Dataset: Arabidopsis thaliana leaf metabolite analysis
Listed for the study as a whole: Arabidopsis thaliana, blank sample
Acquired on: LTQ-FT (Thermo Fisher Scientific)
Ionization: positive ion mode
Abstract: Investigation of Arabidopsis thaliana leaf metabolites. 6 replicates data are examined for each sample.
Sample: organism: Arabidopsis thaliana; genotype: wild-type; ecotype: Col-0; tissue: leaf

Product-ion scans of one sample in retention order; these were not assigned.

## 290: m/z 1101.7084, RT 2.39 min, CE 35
Mass & Relative \\
485.324 & 120 \\
486.264 & 76 \\
607.330 & 96 \\
647.317 & 204 \\
665.264 & 1000 \\
666.241 & 51 \\
891.561 & 62 \\
892.389 & 115 \\
1043.422 & 369 \\
1083.509 & 254 \\

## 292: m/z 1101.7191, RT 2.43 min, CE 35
Mass & Relative \\
339.212 & 51 \\
485.303 & 129 \\
486.238 & 77 \\
607.344 & 92 \\
647.263 & 197 \\
665.308 & 1000 \\
892.339 & 152 \\
1043.386 & 385 \\
1083.549 & 266 \\
1084.586 & 56 \\

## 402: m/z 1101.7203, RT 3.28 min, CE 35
Mass & Relative \\
339.240 & 49 \\
485.307 & 127 \\
486.320 & 76 \\
607.331 & 85 \\
647.301 & 188 \\
665.309 & 1000 \\
891.498 & 58 \\
892.404 & 131 \\
1043.457 & 385 \\
1083.594 & 242 \\

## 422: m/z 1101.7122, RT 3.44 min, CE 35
Mass & Relative \\
485.369 & 121 \\
486.284 & 78 \\
607.301 & 91 \\
632.399 & 44 \\
647.317 & 190 \\
665.288 & 1000 \\
834.356 & 45 \\
892.356 & 138 \\
1043.374 & 383 \\
1083.565 & 250 \\

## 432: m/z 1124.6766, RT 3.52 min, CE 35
Mass & Relative \\
994.579 & 78 \\
995.571 & 38 \\
1037.688 & 35 \\
1065.652 & 1000 \\
1066.632 & 616 \\
1067.602 & 213 \\
1095.576 & 54 \\
1105.660 & 255 \\
1106.693 & 147 \\
1107.665 & 60 \\

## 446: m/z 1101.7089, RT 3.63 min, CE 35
Mass & Relative \\
339.158 & 50 \\
485.304 & 123 \\
486.267 & 78 \\
607.321 & 91 \\
647.312 & 203 \\
665.301 & 1000 \\
891.636 & 69 \\
892.421 & 114 \\
1043.401 & 394 \\
1083.630 & 238 \\

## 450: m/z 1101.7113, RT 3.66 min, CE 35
Mass & Relative \\
485.346 & 150 \\
486.243 & 111 \\
647.218 & 170 \\
665.285 & 1000 \\
666.374 & 245 \\
892.389 & 124 \\
1043.391 & 357 \\
1044.472 & 103 \\
1083.572 & 228 \\
1084.690 & 145 \\

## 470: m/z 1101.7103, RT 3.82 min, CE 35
Mass & Relative \\
485.264 & 100 \\
486.392 & 172 \\
647.176 & 227 \\
648.370 & 87 \\
665.303 & 1000 \\
666.266 & 322 \\
892.317 & 100 \\
1043.374 & 225 \\
1044.474 & 103 \\
1083.576 & 163 \\

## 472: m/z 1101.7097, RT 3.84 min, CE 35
Mass & Relative \\
485.327 & 127 \\
486.295 & 78 \\
607.322 & 87 \\
647.323 & 198 \\
665.288 & 1000 \\
834.327 & 46 \\
891.332 & 47 \\
892.310 & 145 \\
1043.377 & 377 \\
1083.601 & 217 \\

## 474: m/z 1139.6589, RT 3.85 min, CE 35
Mass & Relative \\
1010.646 & 44 \\
1011.617 & 20 \\
1053.710 & 26 \\
1081.593 & 1000 \\
1082.610 & 570 \\
1083.540 & 23 \\
1111.721 & 31 \\
1121.656 & 366 \\
1122.622 & 233 \\

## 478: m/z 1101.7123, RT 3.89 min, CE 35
Mass & Relative \\
485.323 & 133 \\
486.278 & 75 \\
607.265 & 90 \\
647.276 & 216 \\
665.237 & 1000 \\
666.304 & 65 \\
891.634 & 71 \\
892.438 & 121 \\
1043.385 & 413 \\
1083.574 & 271 \\

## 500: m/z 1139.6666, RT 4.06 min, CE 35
Mass & Relative \\
897.580 & 25 \\
1010.918 & 30 \\
1053.681 & 24 \\
1081.566 & 1000 \\
1082.588 & 639 \\
1083.585 & 246 \\
1112.736 & 23 \\
1121.639 & 361 \\
1122.671 & 235 \\
1123.711 & 130 \\

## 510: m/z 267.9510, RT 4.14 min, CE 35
Mass & Relative \\
166.022 & 89 \\
167.053 & 54 \\
168.088 & 53 \\
176.138 & 52 \\
201.999 & 212 \\
203.097 & 75 \\
204.024 & 384 \\
238.985 & 89 \\
239.970 & 1000 \\
241.037 & 99 \\

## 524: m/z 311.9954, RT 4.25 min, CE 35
Mass & Relative \\
202.138 & 101 \\
204.062 & 312 \\
244.170 & 285 \\
246.188 & 908 \\
247.208 & 232 \\
248.118 & 120 \\
267.978 & 284 \\
282.016 & 1000 \\
283.044 & 108 \\
283.987 & 285 \\

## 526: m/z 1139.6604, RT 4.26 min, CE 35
Mass & Relative \\
1010.658 & 30 \\
1011.653 & 21 \\
1080.956 & 55 \\
1081.583 & 1000 \\
1082.645 & 562 \\
1083.724 & 52 \\
1111.644 & 29 \\
1121.616 & 389 \\
1122.582 & 241 \\

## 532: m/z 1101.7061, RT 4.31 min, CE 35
Mass & Relative \\
485.439 & 127 \\
607.291 & 99 \\
647.280 & 220 \\
648.274 & 92 \\
665.241 & 1000 \\
666.292 & 269 \\
892.385 & 128 \\
1043.338 & 384 \\
1083.524 & 223 \\
1084.554 & 89 \\

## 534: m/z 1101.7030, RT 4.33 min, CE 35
Mass & Relative \\
486.280 & 115 \\
607.287 & 94 \\
647.249 & 210 \\
665.300 & 1000 \\
666.256 & 377 \\
892.414 & 130 \\
1043.386 & 357 \\
1044.403 & 203 \\
1083.600 & 209 \\
1084.627 & 130 \\

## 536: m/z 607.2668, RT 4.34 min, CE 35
Mass & Relative \\
363.185 & 92 \\
395.189 & 1000 \\
396.174 & 226 \\
575.258 & 23 \\
593.435 & 24 \\

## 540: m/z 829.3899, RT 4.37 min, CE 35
Mass & Relative \\
583.327 & 1000 \\
584.394 & 264 \\
631.988 & 109 \\
680.337 & 128 \\
701.183 & 150 \\
710.078 & 338 \\
710.920 & 77 \\
808.473 & 83 \\
811.732 & 118 \\
812.571 & 185 \\

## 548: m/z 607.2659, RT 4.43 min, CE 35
Mass & Relative \\
363.179 & 94 \\
364.204 & 23 \\
395.246 & 1000 \\
396.246 & 263 \\
397.320 & 32 \\
575.274 & 40 \\
591.134 & 33 \\
593.518 & 20 \\

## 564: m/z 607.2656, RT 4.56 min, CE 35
Mass & Relative \\
363.158 & 103 \\
364.194 & 21 \\
395.213 & 1000 \\
396.219 & 229 \\
575.278 & 30 \\

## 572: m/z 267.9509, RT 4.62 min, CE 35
Mass & Relative \\
166.067 & 98 \\
167.191 & 104 \\
168.099 & 52 \\
176.146 & 68 \\
201.968 & 208 \\
202.996 & 104 \\
203.968 & 384 \\
239.215 & 146 \\
240.021 & 1000 \\
241.019 & 99 \\

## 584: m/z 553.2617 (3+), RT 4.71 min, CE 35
Mass & Relative \\
457.131 & 183 \\
481.482 & 181 \\
542.265 & 282 \\
575.504 & 428 \\
632.103 & 592 \\
676.548 & 300 \\
690.537 & 1000 \\
701.581 & 250 \\
733.090 & 272 \\
747.022 & 178 \\

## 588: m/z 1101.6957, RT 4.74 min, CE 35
Mass & Relative \\
485.251 & 84 \\
486.147 & 86 \\
647.261 & 191 \\
665.298 & 1000 \\
666.316 & 273 \\
892.472 & 130 \\
1043.359 & 400 \\
1044.482 & 101 \\
1083.659 & 220 \\
1084.617 & 109 \\

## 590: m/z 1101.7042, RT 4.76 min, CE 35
Mass & Relative \\
485.246 & 118 \\
486.151 & 99 \\
647.328 & 152 \\
665.247 & 1000 \\
666.361 & 375 \\
892.391 & 141 \\
1043.337 & 407 \\
1044.341 & 141 \\
1083.616 & 190 \\
1084.466 & 104 \\

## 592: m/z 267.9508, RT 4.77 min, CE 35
Mass & Relative \\
166.190 & 93 \\
167.143 & 65 \\
168.087 & 53 \\
176.055 & 58 \\
201.992 & 226 \\
203.043 & 84 \\
204.002 & 390 \\
239.187 & 121 \\
239.985 & 1000 \\
241.085 & 82 \\

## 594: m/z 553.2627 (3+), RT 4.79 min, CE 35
Mass & Relative \\
457.031 & 216 \\
541.809 & 387 \\
575.446 & 315 \\
621.966 & 286 \\
631.762 & 378 \\
632.473 & 343 \\
676.564 & 297 \\
690.477 & 1000 \\
701.448 & 209 \\
733.026 & 259 \\

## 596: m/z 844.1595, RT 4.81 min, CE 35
Mass & Relative \\
583.394 & 390 \\
605.354 & 453 \\
711.512 & 943 \\
813.360 & 383 \\
820.152 & 550 \\
823.032 & 580 \\
824.116 & 382 \\
825.713 & 615 \\
833.072 & 1000 \\
834.020 & 617 \\

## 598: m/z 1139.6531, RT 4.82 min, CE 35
Mass & Relative \\
1010.578 & 50 \\
1053.534 & 26 \\
1081.614 & 1000 \\
1082.626 & 580 \\
1083.644 & 50 \\
1121.612 & 396 \\
1122.611 & 255 \\
1123.684 & 25 \\

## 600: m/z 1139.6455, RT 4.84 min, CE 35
Mass & Relative \\
1010.580 & 39 \\
1011.575 & 25 \\
1053.608 & 26 \\
1081.613 & 1000 \\
1082.582 & 596 \\
1083.693 & 29 \\
1112.576 & 22 \\
1121.657 & 374 \\
1122.607 & 218 \\

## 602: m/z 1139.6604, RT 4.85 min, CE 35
Mass & Relative \\
991.797 & 21 \\
1010.478 & 32 \\
1081.568 & 1000 \\
1082.580 & 573 \\
1083.694 & 35 \\
1111.781 & 28 \\
1112.683 & 22 \\
1121.645 & 372 \\
1122.756 & 249 \\

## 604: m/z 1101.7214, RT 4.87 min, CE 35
Mass & Relative \\
485.265 & 107 \\
607.248 & 96 \\
647.258 & 193 \\
665.296 & 1000 \\
666.290 & 341 \\
892.374 & 122 \\
1043.448 & 344 \\
1044.481 & 192 \\
1083.667 & 198 \\
1084.629 & 120 \\

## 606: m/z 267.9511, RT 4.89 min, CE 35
Mass & Relative \\
166.045 & 77 \\
167.087 & 74 \\
176.029 & 55 \\
201.989 & 193 \\
203.094 & 96 \\
204.015 & 403 \\
204.968 & 53 \\
238.983 & 92 \\
239.962 & 1000 \\
241.026 & 98 \\

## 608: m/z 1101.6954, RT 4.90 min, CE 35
Mass & Relative \\
485.382 & 114 \\
486.352 & 86 \\
647.363 & 188 \\
665.377 & 1000 \\
666.332 & 294 \\
892.418 & 133 \\
1043.500 & 287 \\
1044.496 & 172 \\
1083.602 & 195 \\
1084.520 & 116 \\

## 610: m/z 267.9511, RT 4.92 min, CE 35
Mass & Relative \\
166.124 & 147 \\
167.153 & 103 \\
174.151 & 70 \\
176.085 & 60 \\
202.045 & 468 \\
203.069 & 76 \\
204.032 & 429 \\
238.037 & 401 \\
239.199 & 124 \\
240.005 & 1000 \\

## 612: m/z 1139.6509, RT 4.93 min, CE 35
Mass & Relative \\
1010.636 & 30 \\
1011.686 & 25 \\
1053.469 & 28 \\
1081.604 & 1000 \\
1082.624 & 492 \\
1083.631 & 26 \\
1111.771 & 22 \\
1121.541 & 352 \\
1122.595 & 191 \\

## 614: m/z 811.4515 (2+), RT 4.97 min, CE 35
Mass & Relative \\
666.154 & 117 \\
680.255 & 559 \\
722.469 & 72 \\
723.202 & 86 \\
736.613 & 1000 \\
737.561 & 198 \\
788.133 & 164 \\
1065.496 & 67 \\
1164.637 & 152 \\
1165.606 & 83 \\

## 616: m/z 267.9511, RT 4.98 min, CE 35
Mass & Relative \\
166.024 & 84 \\
167.146 & 68 \\
168.133 & 54 \\
176.038 & 67 \\
202.018 & 230 \\
203.060 & 76 \\
204.000 & 397 \\
239.023 & 113 \\
240.005 & 1000 \\
241.079 & 77 \\

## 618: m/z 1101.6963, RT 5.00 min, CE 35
Mass & Relative \\
485.414 & 108 \\
486.387 & 92 \\
647.373 & 182 \\
665.406 & 1000 \\
666.283 & 293 \\
892.458 & 145 \\
1043.489 & 323 \\
1044.441 & 152 \\
1083.602 & 202 \\
1084.542 & 105 \\

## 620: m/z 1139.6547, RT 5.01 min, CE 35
Mass & Relative \\
1010.566 & 47 \\
1011.582 & 21 \\
1053.595 & 36 \\
1079.650 & 28 \\
1081.547 & 1000 \\
1082.561 & 535 \\
1083.615 & 33 \\
1121.588 & 328 \\
1122.698 & 221 \\

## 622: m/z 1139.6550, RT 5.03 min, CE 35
Mass & Relative \\
1010.555 & 41 \\
1011.500 & 31 \\
1053.609 & 31 \\
1054.581 & 32 \\
1081.550 & 1000 \\
1082.596 & 610 \\
1083.693 & 49 \\
1121.573 & 400 \\
1122.574 & 251 \\
1123.710 & 25 \\

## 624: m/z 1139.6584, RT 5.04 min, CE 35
Mass & Relative \\
1010.694 & 50 \\
1053.572 & 39 \\
1054.450 & 33 \\
1081.559 & 1000 \\
1082.605 & 612 \\
1083.721 & 42 \\
1091.522 & 35 \\
1092.334 & 32 \\
1121.572 & 391 \\
1122.609 & 261 \\

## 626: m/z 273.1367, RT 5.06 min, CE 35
Mass & Relative \\
174.893 & 1000 \\
178.157 & 39 \\
206.168 & 40 \\
227.036 & 120 \\
230.966 & 39 \\
243.755 & 72 \\
251.178 & 88 \\
255.062 & 52 \\
256.110 & 43 \\

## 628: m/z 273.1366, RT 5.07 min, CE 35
Mass & Relative \\
174.949 & 1000 \\
226.946 & 135 \\

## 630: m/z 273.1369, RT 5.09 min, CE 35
Mass & Relative \\
174.995 & 1000 \\
191.007 & 29 \\

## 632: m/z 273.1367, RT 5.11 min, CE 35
Mass & Relative \\
174.992 & 1000 \\
205.029 & 31 \\
227.035 & 57 \\
246.125 & 32 \\
254.286 & 21 \\

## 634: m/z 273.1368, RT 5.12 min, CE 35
Mass & Relative \\
174.926 & 1000 \\
206.971 & 33 \\
213.086 & 35 \\
228.222 & 24 \\

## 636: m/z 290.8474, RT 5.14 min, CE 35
Mass & Relative \\
123.082 & 31 \\
206.880 & 1000 \\
207.886 & 22 \\

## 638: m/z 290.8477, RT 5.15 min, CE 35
Mass & Relative \\
123.123 & 33 \\
206.866 & 1000 \\
207.989 & 20 \\

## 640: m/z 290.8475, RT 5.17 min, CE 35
Mass & Relative \\
123.101 & 26 \\
206.876 & 1000 \\
207.966 & 20 \\

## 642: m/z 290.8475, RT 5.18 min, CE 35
Mass & Relative \\
123.093 & 29 \\
206.889 & 1000 \\
207.985 & 20 \\

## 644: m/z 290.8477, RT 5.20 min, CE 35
Mass & Relative \\
123.091 & 33 \\
206.872 & 1000 \\
207.934 & 20 \\

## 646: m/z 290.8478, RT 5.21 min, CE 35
Mass & Relative \\
123.130 & 33 \\
206.877 & 1000 \\
208.000 & 20 \\

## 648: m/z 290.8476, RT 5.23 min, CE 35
Mass & Relative \\
123.089 & 28 \\
206.868 & 1000 \\
207.888 & 26 \\

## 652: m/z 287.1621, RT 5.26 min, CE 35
Mass & Relative \\
206.886 & 117 \\
211.087 & 130 \\
212.847 & 1000 \\
214.970 & 78 \\
241.889 & 155 \\
248.012 & 812 \\
249.863 & 746 \\
251.099 & 295 \\
251.982 & 75 \\
268.821 & 650 \\

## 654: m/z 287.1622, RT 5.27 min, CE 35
Mass & Relative \\
206.999 & 96 \\
210.984 & 113 \\
212.260 & 109 \\
212.957 & 555 \\
224.813 & 93 \\
242.058 & 112 \\
248.016 & 1000 \\
250.037 & 787 \\
251.068 & 92 \\
268.800 & 590 \\

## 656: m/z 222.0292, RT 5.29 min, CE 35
Mass & Relative \\
163.007 & 1000 \\
205.159 & 45 \\

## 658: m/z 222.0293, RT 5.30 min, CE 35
Mass & Relative \\
162.938 & 1000 \\
205.083 & 63 \\

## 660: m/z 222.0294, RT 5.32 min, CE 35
Mass & Relative \\
162.997 & 1000 \\
164.096 & 36 \\
205.070 & 64 \\
207.126 & 28 \\

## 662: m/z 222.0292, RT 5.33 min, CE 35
Mass & Relative \\
163.040 & 1000 \\
164.121 & 28 \\
205.008 & 75 \\
207.028 & 28 \\
